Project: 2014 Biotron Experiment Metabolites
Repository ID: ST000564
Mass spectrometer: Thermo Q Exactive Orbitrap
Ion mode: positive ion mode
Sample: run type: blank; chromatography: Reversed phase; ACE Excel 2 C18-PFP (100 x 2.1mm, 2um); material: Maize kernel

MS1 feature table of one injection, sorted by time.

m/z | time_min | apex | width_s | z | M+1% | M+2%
95.0500 | 11.49 | 1.0e5 | 2 | - | - | -
212.1178 | 11.49 | 1.0e5 | 1 | - | - | -
174.0900 | 11.49 | 9.5e4 | 2 | - | - | -
95.0248 | 11.49 | 8.0e4 | 1 | - | - | -
110.0719 | 11.49 | 6.1e4 | 2 | - | - | -
153.0897 | 11.49 | 5.8e4 | 3 | - | - | -
85.0304 | 11.55 | 5.3e4 | 1 | - | - | -
149.0631 | 11.56 | 6.2e4 | 2 | - | - | -
119.0616 | 11.56 | 5.8e4 | 2 | - | - | -
79.0300 | 11.56 | 1.9e6 | 1 | - | - | -
92.0378 | 11.56 | 1.3e6 | 1 | - | - | -
133.0642 | 11.56 | 8.4e5 | 2 | - | - | -
140.0587 | 11.56 | 3.9e5 | 1 | - | - | -
112.0639 | 11.56 | 2.5e5 | 1 | - | - | -
149.0926 | 11.56 | 2.5e5 | 2 | - | - | -
99.0799 | 11.56 | 1.2e5 | 2 | - | - | -
111.0560 | 11.56 | 9.4e4 | 1 | - | - | -
126.0788 | 11.56 | 6.8e4 | 1 | - | - | -
110.0720 | 11.56 | 6.2e4 | 1 | - | - | -
127.0138 | 11.56 | 5.9e4 | 1 | - | - | -
137.0856 | 11.56 | 5.8e4 | 1 | - | - | -
84.0562 | 11.56 | 5.3e4 | 1 | - | - | -
83.0611 | 11.56 | 3.0e5 | 1 | 1 | 4 | -
108.0569 | 11.56 | 2.4e5 | 1 | - | - | -
104.0376 | 11.56 | 8.1e4 | 1 | - | - | -
71.0374 | 11.56 | 6.9e4 | 1 | - | - | -
95.0249 | 11.56 | 6.5e4 | 1 | - | - | -
94.0433 | 11.64 | 6.2e4 | 3 | - | - | -
92.0379 | 11.64 | 1.5e6 | 3 | - | - | -
91.0296 | 11.64 | 1.3e6 | 3 | - | - | -
133.0643 | 11.64 | 9.3e5 | 3 | - | - | -
140.0588 | 11.64 | 4.2e5 | 2 | - | - | -
112.0640 | 11.64 | 2.9e5 | 3 | - | - | -
105.0450 | 11.64 | 1.2e5 | 3 | - | - | -
95.0502 | 11.64 | 1.1e5 | 3 | - | - | -
111.0562 | 11.64 | 1.1e5 | 3 | - | - | -
104.0374 | 11.64 | 9.6e4 | 3 | - | - | -
212.1178 | 11.64 | 8.9e4 | 3 | - | - | -
174.0900 | 11.64 | 8.8e4 | 3 | - | - | -
153.0895 | 11.64 | 6.8e4 | 3 | - | - | -
126.0792 | 11.64 | 6.5e4 | 1 | - | - | -
87.0448 | 11.64 | 6.0e4 | 1 | - | - | -
118.0528 | 11.64 | 5.4e4 | 1 | - | - | -
83.0613 | 11.64 | 3.2e5 | 2 | 1 | 5 | -
108.0569 | 11.64 | 2.7e5 | 2 | - | - | -
71.0375 | 11.64 | 1.1e5 | 1 | - | - | -
85.0301 | 11.65 | 7.7e4 | 1 | - | - | -
123.0648 | 11.65 | 3.0e5 | 7 | - | - | -
82.0453 | 11.65 | 1.6e5 | 5 | - | - | -
149.0924 | 11.67 | 2.1e5 | 1 | - | - | -
137.0854 | 11.67 | 5.6e4 | 3 | - | - | -
94.0433 | 11.67 | 6.1e4 | 2 | - | - | -
94.0432 | 11.72 | 5.8e4 | 1 | - | - | -
149.0924 | 11.72 | 1.8e5 | 1 | - | - | -
83.0611 | 11.73 | 2.4e5 | 1 | - | - | -
108.0569 | 11.75 | 2.6e5 | 1 | - | - | -
125.0859 | 11.75 | 6.0e4 | 1 | - | - | -
92.0378 | 11.75 | 1.8e6 | 1 | - | - | -
91.0296 | 11.75 | 1.3e6 | 2 | - | - | -
121.0584 | 11.75 | 3.6e5 | 1 | - | - | -
112.0639 | 11.75 | 3.2e5 | 1 | - | - | -
86.0435 | 11.75 | 1.9e5 | 1 | - | - | -
86.0246 | 11.75 | 1.7e5 | 2 | - | - | -
106.0529 | 11.75 | 1.5e5 | 2 | - | - | -
126.0665 | 11.75 | 1.4e5 | 1 | - | - | -
95.0502 | 11.75 | 1.4e5 | 1 | - | - | -
71.0373 | 11.75 | 9.3e4 | 1 | - | - | -
97.0402 | 11.75 | 8.4e4 | 1 | - | - | -
118.0526 | 11.75 | 7.9e4 | 2 | - | - | -
95.0250 | 11.75 | 7.9e4 | 1 | - | - | -
153.0895 | 11.75 | 7.4e4 | 1 | - | - | -
119.0613 | 11.75 | 6.9e4 | 2 | - | - | -
137.0854 | 11.75 | 6.9e4 | 1 | - | - | -
99.0558 | 11.75 | 6.1e4 | 2 | - | - | -
87.0447 | 11.75 | 5.6e4 | 1 | - | - | -
83.0611 | 11.76 | 2.7e5 | 1 | - | - | -
149.0631 | 11.79 | 9.4e4 | 1 | - | - | -
161.0610 | 11.79 | 6.2e4 | 2 | - | - | -
107.0607 | 11.82 | 1.5e6 | 2 | - | - | -
133.0641 | 11.82 | 1.1e6 | 2 | - | - | -
176.1049 | 11.82 | 1.0e6 | 3 | - | - | -
83.0611 | 11.82 | 3.3e5 | 3 | - | - | -
83.0503 | 11.82 | 2.2e5 | 3 | - | - | -
106.0528 | 11.82 | 1.4e5 | 2 | - | - | -
71.0373 | 11.82 | 1.3e5 | 2 | - | - | -
104.0372 | 11.82 | 1.0e5 | 2 | - | - | -
212.1176 | 11.82 | 9.6e4 | 2 | - | - | -
95.0249 | 11.82 | 7.6e4 | 2 | - | - | -
179.0928 | 11.82 | 7.1e4 | 2 | - | - | -
126.0787 | 11.82 | 6.8e4 | 1 | - | - | -
153.0893 | 11.82 | 6.4e4 | 3 | - | - | -
92.0378 | 11.82 | 1.9e6 | 2 | - | - | -
80.0378 | 11.82 | 1.9e6 | 2 | - | - | -
132.0562 | 11.82 | 1.4e6 | 2 | - | - | -
91.0294 | 11.82 | 1.4e6 | 2 | - | - | -
108.0694 | 11.82 | 5.8e5 | 2 | - | - | -
147.0788 | 11.82 | 5.0e5 | 2 | 1 | 9 | -
95.0608 | 11.82 | 5.0e5 | 2 | - | - | -
140.0586 | 11.82 | 4.6e5 | 2 | - | - | -
110.0480 | 11.82 | 3.4e5 | 2 | - | - | -
112.0639 | 11.82 | 3.0e5 | 2 | - | - | -
100.0396 | 11.82 | 1.6e5 | 3 | - | - | -
99.0798 | 11.82 | 1.5e5 | 2 | - | - | -
126.0664 | 11.82 | 1.4e5 | 2 | - | - | -
105.0448 | 11.82 | 1.4e5 | 2 | - | - | -
202.1079 | 11.82 | 1.3e5 | 3 | - | - | -
111.0559 | 11.82 | 1.3e5 | 2 | - | - | -
95.0501 | 11.82 | 1.2e5 | 2 | - | - | -
137.0949 | 11.82 | 1.2e5 | 3 | - | - | -
171.1488 | 11.82 | 1.1e5 | 2 | - | - | -
174.0898 | 11.82 | 1.1e5 | 2 | - | - | -
99.0558 | 11.82 | 8.8e4 | 1 | - | - | -
118.0526 | 11.82 | 7.9e4 | 1 | - | - | -
97.0402 | 11.82 | 6.5e4 | 2 | - | - | -
127.0136 | 11.82 | 5.9e4 | 1 | - | - | -
111.0798 | 11.82 | 5.4e4 | 1 | - | - | -
119.0611 | 11.82 | 7.6e4 | 2 | - | - | -
108.0568 | 11.82 | 2.7e5 | 3 | - | - | -
87.0447 | 11.84 | 6.4e4 | 1 | - | - | -
110.0720 | 11.84 | 7.3e4 | 2 | - | - | -
123.0649 | 11.91 | 3.4e5 | 2 | - | - | -
106.0529 | 11.91 | 1.6e5 | 3 | - | - | -
86.0378 | 11.91 | 5.6e4 | 1 | - | - | -
107.0607 | 11.92 | 1.6e6 | 4 | - | - | -
132.0564 | 11.92 | 1.5e6 | 2 | - | - | -
176.1051 | 11.92 | 1.3e6 | 2 | 1 | 9 | -
133.0643 | 11.92 | 1.1e6 | 1 | - | - | -
108.0695 | 11.92 | 5.5e5 | 4 | - | - | -
140.0587 | 11.92 | 4.2e5 | 1 | 1 | 9 | -
112.0640 | 11.92 | 3.1e5 | 2 | - | - | -
202.1077 | 11.92 | 2.0e5 | 2 | - | - | -
99.0797 | 11.92 | 1.6e5 | 2 | - | - | -
174.0898 | 11.92 | 1.5e5 | 2 | - | - | -
71.0374 | 11.92 | 1.4e5 | 1 | - | - | -
111.0561 | 11.92 | 1.2e5 | 1 | - | - | -
137.0949 | 11.92 | 1.2e5 | 2 | - | - | -
171.1492 | 11.92 | 1.2e5 | 2 | - | - | -
95.0500 | 11.92 | 1.1e5 | 2 | - | - | -
119.0610 | 11.92 | 1.1e5 | 2 | - | - | -
104.0374 | 11.92 | 1.0e5 | 3 | - | - | -
99.0560 | 11.92 | 8.2e4 | 2 | - | - | -
153.0894 | 11.92 | 8.2e4 | 2 | - | - | -
95.0249 | 11.92 | 8.1e4 | 1 | - | - | -
110.0723 | 11.92 | 8.0e4 | 1 | - | - | -
118.0527 | 11.92 | 6.9e4 | 2 | - | - | -
84.0449 | 11.92 | 5.7e4 | 1 | - | - | -
92.0379 | 11.92 | 1.9e6 | 2 | - | - | -
80.0379 | 11.92 | 1.9e6 | 2 | - | - | -
91.0296 | 11.92 | 1.4e6 | 1 | - | - | -
147.0790 | 11.92 | 5.8e5 | 2 | 1 | 9 | -
95.0610 | 11.92 | 4.6e5 | 1 | - | - | -
83.0612 | 11.92 | 4.6e5 | 1 | 1 | 5 | -
108.0570 | 11.92 | 4.2e5 | 1 | - | - | -
110.0482 | 11.92 | 3.4e5 | 2 | - | - | -
83.0504 | 11.92 | 2.4e5 | 2 | - | - | -
100.0394 | 11.92 | 1.8e5 | 4 | - | - | -
86.0247 | 11.92 | 1.5e5 | 1 | - | - | -
126.0660 | 11.92 | 1.4e5 | 2 | - | - | -
105.0450 | 11.92 | 1.3e5 | 1 | - | - | -
125.0860 | 11.92 | 8.6e4 | 1 | - | - | -
126.0791 | 11.92 | 6.9e4 | 1 | - | - | -
97.0404 | 11.92 | 7.4e4 | 1 | - | - | -
97.0402 | 11.95 | 7.1e4 | 1 | - | - | -
80.0332 | 11.96 | 1.2e5 | 1 | - | - | -
149.0633 | 11.96 | 7.9e4 | 1 | - | - | -
95.0250 | 12.01 | 8.2e4 | 1 | - | - | -
97.0403 | 12.01 | 5.3e4 | 2 | - | - | -
112.0640 | 12.02 | 2.5e5 | 4 | - | - | -
126.0663 | 12.02 | 1.4e5 | 4 | - | - | -
118.0526 | 12.02 | 7.7e4 | 4 | - | - | -
125.0862 | 12.02 | 7.5e4 | 1 | - | - | -
135.0619 | 12.02 | 1.5e5 | 2 | - | - | -
153.0896 | 12.02 | 8.0e4 | 4 | - | - | -
126.0791 | 12.02 | 7.1e4 | 2 | - | - | -
87.0447 | 12.02 | 5.9e4 | 2 | - | - | -
93.0341 | 12.02 | 5.6e4 | 1 | - | - | -
108.0569 | 12.02 | 3.2e5 | 2 | - | - | -
110.0720 | 12.02 | 7.6e4 | 1 | - | - | -
84.0564 | 12.02 | 6.6e4 | 4 | - | - | -
149.0632 | 12.03 | 8.1e4 | 1 | - | - | -
82.0453 | 12.06 | 1.6e5 | 3 | - | - | -
119.0615 | 12.06 | 7.0e4 | 2 | - | - | -
80.0379 | 12.06 | 1.6e6 | 4 | - | - | -
123.0648 | 12.06 | 3.6e5 | 4 | - | - | -
149.0925 | 12.06 | 2.7e5 | 3 | - | - | -
99.0800 | 12.06 | 1.7e5 | 2 | - | - | -
92.0379 | 12.06 | 1.6e6 | 4 | - | - | -
91.0295 | 12.06 | 1.2e6 | 4 | - | - | -
95.0565 | 12.06 | 9.1e5 | 4 | - | - | -
83.0612 | 12.06 | 3.8e5 | 1 | - | - | -
108.0569 | 12.06 | 2.9e5 | 1 | - | - | -
83.0504 | 12.06 | 2.1e5 | 4 | - | - | -
95.0500 | 12.06 | 1.3e5 | 4 | - | - | -
71.0374 | 12.06 | 1.2e5 | 1 | - | - | -
137.0853 | 12.07 | 8.7e4 | 2 | - | - | -
93.0335 | 12.07 | 5.8e4 | 2 | - | - | -
125.0864 | 12.10 | 7.1e4 | 1 | - | - | -
123.0647 | 12.13 | 4.1e5 | 2 | - | - | -
100.0398 | 12.13 | 1.5e5 | 1 | - | - | -
99.0801 | 12.13 | 1.4e5 | 1 | - | - | -
